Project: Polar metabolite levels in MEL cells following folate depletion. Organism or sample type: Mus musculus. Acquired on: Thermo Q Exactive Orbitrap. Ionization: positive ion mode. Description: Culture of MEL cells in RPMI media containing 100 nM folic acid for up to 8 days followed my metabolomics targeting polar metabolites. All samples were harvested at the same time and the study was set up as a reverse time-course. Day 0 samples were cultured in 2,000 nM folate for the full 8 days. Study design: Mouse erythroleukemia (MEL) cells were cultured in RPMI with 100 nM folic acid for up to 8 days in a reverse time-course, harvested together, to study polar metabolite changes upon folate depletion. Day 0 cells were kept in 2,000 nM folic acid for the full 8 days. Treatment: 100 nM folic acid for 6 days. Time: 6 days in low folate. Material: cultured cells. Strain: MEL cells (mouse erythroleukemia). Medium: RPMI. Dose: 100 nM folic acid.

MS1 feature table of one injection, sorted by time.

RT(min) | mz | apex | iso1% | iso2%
13.82 | 793.694 | 1.1e5 | - | -
13.82 | 991.865 | 7.6e4 | - | -
13.84 | 141.139 | 2.1e5 | - | -
13.84 | 156.149 | 7.1e4 | - | -
13.84 | 219.189 | 6.3e4 | - | -
13.84 | 135.088 | 5.9e4 | - | -
13.87 | 90.095 | 9.6e4 | - | -
13.87 | 153.051 | 5.7e4 | - | -
13.87 | 715.227 | 5.5e4 | - | -
13.92 | 715.143 | 8.1e4 | - | -
13.94 | 991.678 | 1.2e5 | - | -
13.94 | 144.927 | 8.0e4 | - | -
13.94 | 793.595 | 7.2e4 | - | -
13.94 | 536.008 | 6.8e4 | - | -
13.94 | 857.568 | 6.0e4 | - | -
13.97 | 150.112 | 8.7e4 | - | -
13.97 | 197.017 | 7.3e4 | - | -
13.97 | 245.222 | 6.7e4 | - | -
13.97 | 178.122 | 5.4e4 | - | -
13.99 | 198.001 | 5.9e4 | - | -
14.02 | 991.615 | 1.0e5 | - | -
14.04 | 162.929 | 8.4e4 | - | -
14.07 | 933.284 | 1.0e5 | - | -
14.07 | 136.022 | 6.1e4 | - | -
14.09 | 991.361 | 5.5e4 | - | -
14.12 | 175.109 | 3.6e5 | - | -
14.14 | 167.154 | 2.9e5 | - | -
14.14 | 933.462 | 1.5e5 | - | -
14.14 | 835.361 | 9.4e4 | - | -
14.14 | 340.268 | 7.4e4 | - | -
14.14 | 145.170 | 6.8e4 | - | -
14.14 | 185.165 | 6.5e4 | - | -
14.14 | 118.123 | 5.9e4 | - | -
14.14 | 240.142 | 5.5e4 | - | -
14.14 | 120.102 | 5.3e4 | - | -
14.17 | 175.125 | 2.6e5 | - | -
14.17 | 102.013 | 5.6e4 | - | -
14.19 | 186.196 | 1.8e5 | - | -
14.19 | 89.107 | 1.0e5 | - | -
14.22 | 857.566 | 9.1e4 | - | -
14.22 | 91.743 | 8.3e4 | - | -
14.24 | 70.065 | 4.0e5 | - | -
14.24 | 129.113 | 1.8e5 | - | -
14.24 | 175.105 | 1.4e5 | - | -
14.24 | 371.326 | 6.0e4 | - | -
14.26 | 332.279 | 5.9e4 | - | -
14.29 | 158.092 | 5.4e5 | - | -
14.29 | 219.083 | 4.4e5 | - | -
14.29 | 116.071 | 3.9e5 | - | -
14.29 | 213.075 | 1.8e5 | - | -
14.29 | 558.986 | 1.5e5 | - | -
14.29 | 289.248 | 1.2e5 | - | -
14.29 | 114.055 | 9.6e4 | - | -
14.29 | 253.096 | 9.5e4 | - | -
14.29 | 185.165 | 8.2e4 | - | -
14.29 | 148.097 | 8.1e4 | - | -
14.29 | 241.064 | 7.8e4 | - | -
14.29 | 415.176 | 7.4e4 | - | -
14.29 | 252.144 | 6.1e4 | - | -
14.29 | 311.268 | 5.8e4 | - | -
14.31 | 371.212 | 5.2e5 | 14 | -
14.31 | 173.103 | 5.1e5 | - | -
14.31 | 174.088 | 2.8e5 | - | -
14.31 | 359.238 | 2.0e5 | - | -
14.31 | 779.608 | 1.6e5 | - | -
14.31 | 112.112 | 1.4e5 | - | -
14.31 | 235.056 | 1.2e5 | - | -
14.31 | 90.091 | 7.8e4 | - | -
14.31 | 116.107 | 7.5e4 | - | -
14.31 | 325.047 | 6.0e4 | - | -
14.31 | 160.181 | 5.8e4 | - | -
14.34 | 386.206 | 4.8e5 | 17 | -
14.34 | 254.092 | 1.5e5 | - | -
14.34 | 292.197 | 9.1e4 | - | -
14.34 | 73.063 | 7.1e4 | - | -
14.34 | 393.194 | 1.6e5 | - | -
14.36 | 175.041 | 1.6e5 | - | -
14.36 | 157.108 | 1.2e5 | - | -
14.36 | 177.119 | 1.1e5 | - | -
14.39 | 219.109 | 5.2e5 | - | -
14.39 | 175.058 | 2.3e5 | - | -
14.39 | 74.024 | 7.2e4 | - | -
14.39 | 215.223 | 5.7e4 | - | -
14.39 | 381.220 | 6.3e4 | - | -
14.41 | 184.124 | 6.1e5 | - | -
14.41 | 428.036 | 1.8e5 | 8 | -
14.41 | 184.130 | 1.3e5 | - | -
14.41 | 391.052 | 9.5e4 | - | -
14.41 | 241.154 | 9.0e4 | - | -
14.41 | 179.990 | 6.8e4 | - | -
14.41 | 344.227 | 6.2e4 | - | -
14.41 | 155.990 | 6.0e4 | - | -
14.41 | 235.098 | 5.8e4 | - | -
14.41 | 128.071 | 5.8e4 | - | -
14.41 | 277.179 | 5.5e4 | - | -
14.44 | 175.127 | 7.6e5 | - | -
14.44 | 112.087 | 7.2e5 | - | -
14.44 | 138.105 | 5.2e5 | - | -
14.44 | 202.180 | 4.4e5 | - | -
14.44 | 184.181 | 4.3e5 | - | -
14.44 | 145.108 | 4.0e5 | - | -
14.44 | 129.113 | 3.1e5 | - | -
14.44 | 146.092 | 2.2e5 | - | -
14.44 | 143.154 | 2.1e5 | - | -
14.44 | 148.108 | 1.7e5 | - | -
14.44 | 136.103 | 1.7e5 | - | -
14.44 | 87.092 | 9.4e4 | - | -
14.44 | 91.743 | 8.4e4 | - | -
14.44 | 227.175 | 7.2e4 | - | -
14.44 | 254.175 | 5.5e4 | - | -
14.44 | 539.992 | 7.4e4 | - | -
14.46 | 207.109 | 1.2e5 | - | -
14.46 | 179.090 | 8.2e4 | - | -
14.46 | 235.047 | 5.3e4 | - | -
14.48 | 175.128 | 5.0e5 | - | -
14.48 | 147.076 | 5.7e4 | - | -
14.48 | 240.142 | 5.7e4 | - | -
14.51 | 175.135 | 9.5e4 | - | -
14.51 | 185.184 | 6.6e4 | - | -
14.53 | 175.055 | 1.4e5 | - | -
14.53 | 245.233 | 7.9e4 | - | -
14.53 | 185.165 | 7.1e4 | - | -
14.56 | 175.136 | 7.1e4 | - | -
14.56 | 228.232 | 7.0e4 | - | -
14.56 | 238.180 | 6.3e4 | - | -
14.58 | 155.107 | 6.3e4 | - | -
14.61 | 714.559 | 2.2e5 | - | -
14.61 | 237.196 | 6.2e4 | - | -
14.61 | 779.334 | 5.4e4 | - | -
14.63 | 779.427 | 1.5e5 | - | -
14.63 | 779.700 | 1.0e5 | - | -
14.66 | 182.165 | 1.9e5 | - | -
14.66 | 246.133 | 5.4e4 | - | -
14.68 | 252.163 | 1.8e5 | 27 | -
14.68 | 779.608 | 7.5e4 | - | -
14.68 | 175.106 | 6.2e4 | - | -
14.73 | 144.982 | 6.0e5 | - | -
14.73 | 175.127 | 2.2e5 | - | -
14.73 | 322.910 | 5.6e4 | - | -
14.76 | 158.117 | 5.8e4 | - | -
14.81 | 217.191 | 7.9e4 | - | -
14.81 | 247.093 | 5.9e4 | - | -
14.83 | 156.149 | 8.3e4 | - | -
14.91 | 175.129 | 1.0e5 | - | -
14.93 | 150.112 | 8.1e4 | - | -
14.93 | 779.519 | 5.6e4 | - | -
14.96 | 159.149 | 2.3e5 | - | -
15.01 | 210.196 | 2.2e5 | - | -
15.01 | 714.476 | 1.4e5 | - | -
15.01 | 117.139 | 6.0e4 | - | -
15.01 | 149.013 | 5.7e4 | - | -
15.01 | 120.102 | 5.7e4 | - | -
15.03 | 156.077 | 1.0e5 | - | -
15.03 | 148.097 | 7.2e4 | - | -
15.03 | 148.060 | 6.9e4 | - | -
15.03 | 212.164 | 5.8e4 | - | -
15.03 | 170.117 | 5.3e4 | - | -
15.13 | 779.517 | 6.1e4 | - | -
15.16 | 153.051 | 5.4e4 | - | -
15.26 | 340.248 | 5.6e4 | - | -
15.33 | 151.096 | 7.8e4 | - | -
15.33 | 142.948 | 5.5e4 | - | -
15.43 | 714.560 | 8.1e4 | - | -
15.46 | 257.932 | 7.1e4 | - | -
15.53 | 163.133 | 5.3e4 | - | -
15.63 | 285.199 | 5.8e4 | - | -
15.81 | 116.045 | 7.6e4 | - | -
15.83 | 714.642 | 7.4e4 | - | -
15.91 | 258.110 | 9.1e4 | - | -
16.01 | 257.153 | 7.4e4 | - | -
16.26 | 144.138 | 9.9e4 | - | -
16.29 | 176.139 | 8.0e4 | - | -
16.34 | 270.148 | 6.4e4 | - | -
16.69 | 287.244 | 6.4e4 | - | -
16.94 | 157.133 | 1.6e5 | - | -
16.97 | 346.982 | 7.6e4 | - | -
16.99 | 159.168 | 6.7e4 | - | -
17.07 | 125.107 | 5.9e4 | - | -
17.09 | 158.165 | 7.4e5 | - | -
17.47 | 311.945 | 6.6e4 | - | -
17.50 | 256.983 | 5.6e4 | - | -
17.62 | 378.900 | 5.4e4 | - | -
17.67 | 297.960 | 7.2e4 | - | -
17.72 | 233.967 | 9.9e4 | - | -
17.78 | 291.640 | 1.8e5 | 26 | -
17.80 | 250.994 | 5.5e4 | - | -
17.80 | 274.994 | 5.3e4 | - | -
17.90 | 351.937 | 1.2e5 | 18 | -
18.07 | 126.055 | 8.1e4 | - | -
18.07 | 145.170 | 5.7e4 | - | -
18.13 | 102.013 | 8.4e4 | - | -
18.15 | 155.990 | 7.5e4 | - | -
18.20 | 145.019 | 7.4e4 | - | -
18.35 | 374.903 | 1.4e5 | - | -
18.40 | 273.960 | 1.2e5 | - | -
18.40 | 221.017 | 5.7e4 | - | -
18.43 | 198.001 | 1.4e5 | - | -
18.43 | 174.001 | 8.5e4 | - | -
18.45 | 197.017 | 1.9e5 | - | -
18.60 | 296.926 | 1.3e5 | - | -
18.60 | 219.983 | 6.0e4 | - | -
18.63 | 143.040 | 6.1e5 | 5 | -
18.63 | 119.039 | 1.2e5 | - | -
18.63 | 218.948 | 9.3e4 | - | -
18.63 | 181.939 | 9.0e4 | - | -
18.63 | 120.023 | 7.9e4 | - | -
18.65 | 89.107 | 2.3e5 | - | -
18.65 | 362.897 | 7.5e4 | - | -
18.75 | 250.051 | 6.7e4 | - | -
18.75 | 215.223 | 5.5e4 | - | -
18.85 | 140.971 | 6.5e5 | - | -
18.85 | 129.139 | 2.5e5 | - | -
18.85 | 186.944 | 1.1e5 | - | -
18.85 | 136.021 | 7.2e4 | - | -
18.85 | 74.060 | 5.5e4 | - | -
18.85 | 263.146 | 5.5e4 | - | -
18.87 | 484.895 | 4.4e5 | 9 | 3
18.87 | 180.964 | 3.1e5 | - | -
18.87 | 206.943 | 2.5e5 | - | -
18.87 | 268.893 | 2.3e5 | - | -
18.87 | 162.929 | 2.2e5 | - | -
18.87 | 234.929 | 1.8e5 | - | -
18.87 | 136.950 | 1.0e5 | - | -
18.87 | 261.130 | 8.4e4 | - | -
18.87 | 184.920 | 7.3e4 | - | -
18.87 | 116.107 | 6.5e4 | - | -
18.87 | 300.644 | 6.4e4 | - | -
18.90 | 550.816 | 1.1e5 | - | -
18.90 | 166.975 | 9.0e4 | - | -
18.90 | 296.051 | 8.1e4 | - | -
18.90 | 274.890 | 7.3e4 | - | -
18.90 | 226.904 | 6.9e4 | - | -
18.92 | 261.121 | 6.0e4 | - | -
18.95 | 129.002 | 2.4e5 | - | -
18.95 | 102.055 | 9.4e4 | - | -
18.95 | 524.836 | 7.9e4 | - | -
18.95 | 292.908 | 6.2e4 | - | -
18.97 | 234.077 | 5.8e5 | - | -
18.97 | 128.945 | 3.5e5 | - | -
18.97 | 128.963 | 3.0e5 | - | -
18.97 | 162.953 | 2.5e5 | - | -
18.97 | 212.032 | 2.3e5 | - | -
18.97 | 582.272 | 1.7e5 | - | -
18.97 | 254.932 | 1.4e5 | - | -
18.97 | 531.815 | 1.2e5 | - | -
18.97 | 292.876 | 9.8e4 | - | -
18.97 | 536.165 | 7.1e4 | - | -
18.97 | 292.920 | 6.5e4 | - | -
18.97 | 268.918 | 5.6e4 | - | -
18.97 | 396.848 | 5.4e4 | - | -
18.99 | 128.914 | 4.5e5 | - | -
18.99 | 579.864 | 2.0e5 | - | -
18.99 | 84.963 | 1.8e5 | - | -
18.99 | 182.165 | 1.7e5 | - | -
18.99 | 378.905 | 1.2e5 | - | -
18.99 | 394.364 | 1.1e5 | - | -
18.99 | 90.091 | 1.1e5 | - | -
18.99 | 398.872 | 9.0e4 | - | -
18.99 | 400.902 | 7.8e4 | - | -
18.99 | 256.058 | 6.9e4 | - | -
18.99 | 489.338 | 5.5e4 | - | -
18.99 | 440.829 | 5.4e4 | - | -
19.00 | 467.842 | 7.8e4 | - | -
19.02 | 168.938 | 3.1e5 | - | -
19.02 | 885.795 | 2.1e5 | - | -
19.02 | 235.014 | 1.5e5 | - | -
19.02 | 456.366 | 1.2e5 | - | -
19.02 | 319.894 | 9.4e4 | - | -
19.02 | 463.898 | 9.1e4 | - | -
19.02 | 340.909 | 8.5e4 | - | -
19.02 | 315.905 | 7.5e4 | - | -
19.02 | 504.849 | 7.2e4 | - | -
19.02 | 442.875 | 7.0e4 | - | -
19.02 | 404.886 | 3.8e5 | - | -
19.04 | 170.950 | 4.9e5 | - | -
19.04 | 128.992 | 4.7e5 | - | -
19.04 | 128.961 | 4.5e5 | - | -
19.04 | 717.831 | 3.8e5 | - | -
19.04 | 708.311 | 3.2e5 | - | -
19.04 | 689.774 | 2.9e5 | - | -
19.04 | 635.321 | 2.1e5 | - | -
19.04 | 498.357 | 1.9e5 | - | -
19.04 | 792.293 | 1.8e5 | - | -
19.04 | 318.880 | 1.5e5 | - | -
19.04 | 941.719 | 1.5e5 | - | -
19.04 | 125.071 | 1.4e5 | - | -
19.04 | 127.969 | 9.7e4 | - | -
19.04 | 352.899 | 7.5e4 | - | -
19.04 | 316.905 | 7.0e4 | - | -
19.05 | 360.878 | 2.6e5 | - | -
19.05 | 441.297 | 7.1e4 | - | -
19.06 | 488.840 | 4.6e5 | - | -
19.06 | 297.921 | 4.5e5 | - | -
19.06 | 106.971 | 3.3e5 | - | -
19.06 | 91.743 | 2.7e5 | - | -
19.06 | 128.965 | 2.0e5 | - | -
19.06 | 656.831 | 1.9e5 | - | -
19.06 | 531.815 | 1.7e5 | - | -
19.06 | 318.919 | 1.5e5 | - | -
19.06 | 199.180 | 1.3e5 | - | -
19.06 | 498.830 | 1.3e5 | - | -
19.06 | 518.366 | 1.3e5 | - | -
19.06 | 487.365 | 1.2e5 | - | -
19.06 | 70.315 | 1.2e5 | - | -
19.06 | 462.877 | 1.1e5 | - | -
19.06 | 531.330 | 1.0e5 | - | -
19.06 | 305.156 | 7.3e4 | - | -
19.07 | 444.873 | 3.1e5 | - | -
19.09 | 687.800 | 7.2e5 | - | -
19.09 | 234.908 | 6.5e5 | - | -
19.09 | 448.850 | 6.2e5 | - | -
19.09 | 382.879 | 6.1e5 | - | -
19.09 | 848.719 | 5.9e5 | - | -
19.09 | 937.775 | 5.4e5 | - | -
19.09 | 932.702 | 5.0e5 | - | -
19.09 | 625.800 | 4.7e5 | - | -
19.09 | 751.774 | 4.3e5 | - | -
19.09 | 907.778 | 3.7e5 | - | -
19.09 | 572.820 | 3.6e5 | - | -
19.09 | 531.832 | 3.6e5 | - | -
19.09 | 910.721 | 3.5e5 | - | -
19.09 | 128.904 | 2.9e5 | - | -
19.09 | 908.745 | 2.8e5 | - | -
19.09 | 340.860 | 2.8e5 | - | -
19.09 | 877.746 | 2.7e5 | - | -
19.09 | 602.348 | 2.7e5 | 59 | -
19.09 | 316.920 | 2.4e5 | - | -
19.09 | 250.949 | 2.3e5 | - | -
19.09 | 678.814 | 1.9e5 | - | -
19.09 | 795.736 | 1.9e5 | - | -
19.09 | 102.974 | 1.9e5 | - | -
19.09 | 773.755 | 1.8e5 | - | -
19.09 | 929.257 | 1.7e5 | - | -
19.09 | 845.275 | 1.6e5 | - | -
19.09 | 70.754 | 1.4e5 | - | -
19.09 | 70.315 | 1.3e5 | - | -
19.09 | 646.311 | 1.2e5 | - | -
19.09 | 316.188 | 1.1e5 | - | -
19.09 | 275.034 | 8.8e4 | - | -
19.11 | 968.775 | 7.8e5 | - | -
19.11 | 895.784 | 7.7e5 | - | -
19.11 | 393.863 | 6.9e5 | - | -
19.11 | 855.765 | 6.8e5 | - | -
19.11 | 917.766 | 6.5e5 | - | -
19.11 | 633.849 | 5.6e5 | - | -
19.11 | 517.865 | 5.5e5 | - | -
19.11 | 442.900 | 5.4e5 | - | -
19.11 | 866.759 | 5.3e5 | - | -
19.11 | 571.850 | 5.2e5 | 55 | -
19.11 | 954.683 | 5.1e5 | - | -
19.11 | 699.795 | 4.8e5 | - | -
19.11 | 644.340 | 4.6e5 | - | -
19.11 | 812.304 | 4.4e5 | 62 | -
19.11 | 959.756 | 4.2e5 | - | -
19.11 | 739.814 | 4.2e5 | - | -
19.11 | 990.757 | 4.0e5 | - | -
19.11 | 823.293 | 3.8e5 | 83 | -
19.11 | 675.338 | 3.7e5 | - | -
19.11 | 728.320 | 3.4e5 | 62 | -
19.11 | 846.745 | 3.3e5 | - | -
19.11 | 770.812 | 3.1e5 | - | -
19.11 | 666.321 | 3.0e5 | - | -
19.11 | 783.777 | 2.8e5 | - | -
19.11 | 759.320 | 2.7e5 | - | -
19.11 | 843.303 | 2.7e5 | - | -
19.11 | 719.302 | 2.6e5 | - | -
19.11 | 739.311 | 2.5e5 | - | -
19.11 | 721.776 | 2.5e5 | - | -
19.11 | 594.832 | 2.2e5 | - | -
19.11 | 84.964 | 2.1e5 | - | -
19.11 | 678.783 | 2.1e5 | - | -
19.11 | 374.857 | 2.1e5 | - | -
19.11 | 624.330 | 1.9e5 | - | -
19.11 | 887.266 | 1.9e5 | - | -
19.11 | 529.357 | 1.7e5 | - | -
19.11 | 307.895 | 1.6e5 | - | -
19.11 | 484.843 | 1.5e5 | - | -
19.11 | 360.890 | 1.4e5 | - | -
19.11 | 401.897 | 1.3e5 | - | -
19.11 | 398.840 | 1.2e5 | - | -
19.11 | 79.646 | 1.2e5 | - | -
19.11 | 251.944 | 1.1e5 | - | -
19.11 | 274.788 | 1.0e5 | - | -
19.11 | 253.923 | 8.6e4 | - | -
19.11 | 414.375 | 7.3e4 | - | -
19.11 | 433.881 | 6.5e4 | - | -
19.12 | 540.348 | 1.6e5 | - | -
19.14 | 813.775 | 7.5e5 | - | -
19.14 | 354.895 | 6.8e5 | - | -
19.14 | 667.793 | 6.5e5 | - | -
19.14 | 234.928 | 5.3e5 | - | -
19.14 | 413.859 | 4.5e5 | - | -
19.14 | 477.846 | 4.3e5 | - | -
19.14 | 793.765 | 4.0e5 | - | -
19.14 | 708.812 | 3.1e5 | - | -
19.14 | 761.294 | 2.8e5 | - | -
19.14 | 593.806 | 2.7e5 | - | -
19.14 | 582.338 | 2.6e5 | - | -
19.14 | 781.803 | 2.3e5 | - | -
19.14 | 506.873 | 2.2e5 | - | -
